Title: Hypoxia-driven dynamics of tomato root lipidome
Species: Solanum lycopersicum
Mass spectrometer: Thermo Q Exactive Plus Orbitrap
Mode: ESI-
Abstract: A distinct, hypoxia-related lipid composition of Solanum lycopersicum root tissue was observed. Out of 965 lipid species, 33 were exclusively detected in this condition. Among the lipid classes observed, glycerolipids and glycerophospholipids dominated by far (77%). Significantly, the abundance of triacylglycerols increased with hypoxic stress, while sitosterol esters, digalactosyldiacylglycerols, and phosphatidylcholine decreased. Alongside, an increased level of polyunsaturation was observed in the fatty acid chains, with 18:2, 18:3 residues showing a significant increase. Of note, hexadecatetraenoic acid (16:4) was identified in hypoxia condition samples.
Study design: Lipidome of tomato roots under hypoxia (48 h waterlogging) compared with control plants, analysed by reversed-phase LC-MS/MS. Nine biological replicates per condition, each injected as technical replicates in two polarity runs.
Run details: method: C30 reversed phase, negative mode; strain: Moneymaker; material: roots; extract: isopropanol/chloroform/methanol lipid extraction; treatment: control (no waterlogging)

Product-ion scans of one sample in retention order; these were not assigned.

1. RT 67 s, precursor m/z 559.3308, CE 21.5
peak_list = [(68.9885, 5), (265.1477, 100)]

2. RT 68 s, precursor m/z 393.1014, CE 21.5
peak_list = [(99.9241, 3), (100.9244, 1), (100.9321, 1), (115.9190, 1), (116.9271, 4), (156.9215, 1), (171.9459, 13), (172.9527, 2), (320.0724, 6), (321.0773, 1), (336.0314, 2), (337.0400, 1), (375.0903, 3), (393.1010, 100)]

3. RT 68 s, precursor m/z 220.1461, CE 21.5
peak_list = [(69.0330, 2), (71.0487, 3), (121.0281, 2), (134.0359, 2), (149.0957, 1), (177.0906, 2), (187.8883, 1), (220.1464, 100)]

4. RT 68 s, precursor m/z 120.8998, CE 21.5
peak_list = [(69.6957, 100), (97.2662, 11), (120.8995, 9)]

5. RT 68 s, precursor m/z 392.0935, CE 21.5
peak_list = [(96.9587, 5), (99.9243, 100), (100.9321, 6), (115.9194, 13), (116.9270, 31), (127.9559, 12), (128.0338, 9), (153.9344, 5), (171.9460, 35), (233.9524, 4), (287.1739, 4), (320.0717, 16), (343.2534, 4), (392.0954, 23)]

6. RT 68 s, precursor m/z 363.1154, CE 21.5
peak_list = [(96.9271, 1), (96.9586, 100), (114.9329, 2), (178.8949, 7), (243.9370, 1), (252.8655, 1), (265.1479, 29), (313.9411, 1), (321.7580, 1), (352.1501, 1)]

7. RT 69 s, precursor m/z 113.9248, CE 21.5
peak_list = [(55.9721, 3), (68.9942, 33), (69.0638, 71), (69.9975, 25), (97.9297, 10), (113.9248, 100)]

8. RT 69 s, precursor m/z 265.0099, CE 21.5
peak_list = [(96.9584, 100)]

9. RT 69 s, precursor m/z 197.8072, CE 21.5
peak_list = [(160.8410, 9), (162.8380, 23), (197.8072, 100)]

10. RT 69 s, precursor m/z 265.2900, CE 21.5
peak_list = [(96.9583, 100)]

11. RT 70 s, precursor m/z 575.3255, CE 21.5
peak_list = [(265.1478, 100)]

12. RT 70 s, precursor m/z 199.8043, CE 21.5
peak_list = [(162.8380, 16), (164.8350, 14), (199.8042, 100)]

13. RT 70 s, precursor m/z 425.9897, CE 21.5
peak_list = [(71.1715, 2), (160.8404, 4), (346.0326, 100), (425.9901, 4)]

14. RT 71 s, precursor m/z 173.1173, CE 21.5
peak_list = [(59.0122, 12), (99.9244, 11), (100.9322, 4), (111.0800, 18), (115.9191, 9), (116.9269, 15), (127.1114, 16), (129.8779, 5), (135.8936, 14), (136.8617, 9), (136.8905, 36), (137.8908, 15), (138.8883, 4), (173.1173, 100)]

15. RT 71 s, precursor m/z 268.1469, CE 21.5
peak_list = [(98.9541, 1), (224.1736, 1), (268.1474, 100)]

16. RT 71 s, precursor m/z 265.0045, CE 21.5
peak_list = [(96.9583, 100)]

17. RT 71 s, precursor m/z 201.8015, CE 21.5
peak_list = [(59.0123, 4), (73.0279, 1), (99.9244, 1), (143.1062, 1), (155.1428, 1), (164.8351, 24), (166.8323, 7), (201.8013, 100)]

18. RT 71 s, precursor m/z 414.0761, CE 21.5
peak_list = [(69.9284, 9), (154.8942, 1), (265.1477, 100), (266.1508, 9), (322.0710, 2), (358.0869, 4), (370.0857, 6), (377.1078, 1), (414.0743, 2)]

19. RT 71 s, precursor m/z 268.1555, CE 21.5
peak_list = [(98.9544, 78), (224.1729, 100)]

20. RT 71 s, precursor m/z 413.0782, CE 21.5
peak_list = [(83.0855, 2), (112.9837, 2), (154.8943, 19), (169.8815, 2), (170.8901, 3), (265.1477, 100), (279.9629, 2), (321.0679, 11), (355.0725, 2), (359.0895, 6), (367.0710, 7), (378.1086, 2), (393.2480, 1), (410.0219, 2)]

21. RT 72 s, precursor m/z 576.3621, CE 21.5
peak_list = [(77.0368, 2), (265.1477, 100), (266.1505, 16), (303.7613, 2)]

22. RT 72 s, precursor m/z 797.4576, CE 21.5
peak_list = [(56.4739, 16), (60.3427, 13), (62.5558, 12), (71.1710, 67), (71.1747, 18), (96.6874, 15), (106.5863, 14), (110.7335, 16), (115.3836, 15), (185.3487, 17), (243.3169, 16), (265.1472, 100), (478.4309, 18), (604.0544, 19)]

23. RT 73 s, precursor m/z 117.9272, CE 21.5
peak_list = [(70.9149, 7), (99.9243, 44), (100.9244, 7), (101.9228, 2), (117.9273, 100)]

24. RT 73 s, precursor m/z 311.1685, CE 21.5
peak_list = [(121.1004, 1), (139.1116, 11), (171.1017, 65), (183.1020, 2), (185.1176, 5), (201.1124, 14), (211.1328, 2), (265.1476, 3), (275.2021, 9), (293.2121, 24), (311.1682, 100)]

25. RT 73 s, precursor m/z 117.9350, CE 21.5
peak_list = [(99.9243, 100), (100.9244, 19), (101.9229, 7), (113.9923, 3)]

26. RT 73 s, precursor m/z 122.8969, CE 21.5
peak_list = [(56.5572, 20), (71.1695, 100), (71.1735, 42), (79.2425, 23), (90.5843, 23), (117.7238, 20)]

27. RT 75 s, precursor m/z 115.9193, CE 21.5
peak_list = [(69.3360, 5), (99.9243, 11), (115.9193, 100)]

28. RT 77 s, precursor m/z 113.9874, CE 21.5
peak_list = [(68.9942, 90), (69.9975, 100), (97.9299, 33), (113.9873, 18)]

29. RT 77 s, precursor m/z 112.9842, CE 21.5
peak_list = [(68.9942, 100), (112.9842, 10)]

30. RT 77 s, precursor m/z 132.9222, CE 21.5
peak_list = [(100.9257, 1), (100.9321, 7), (115.9193, 100), (116.9193, 4), (132.9221, 21)]
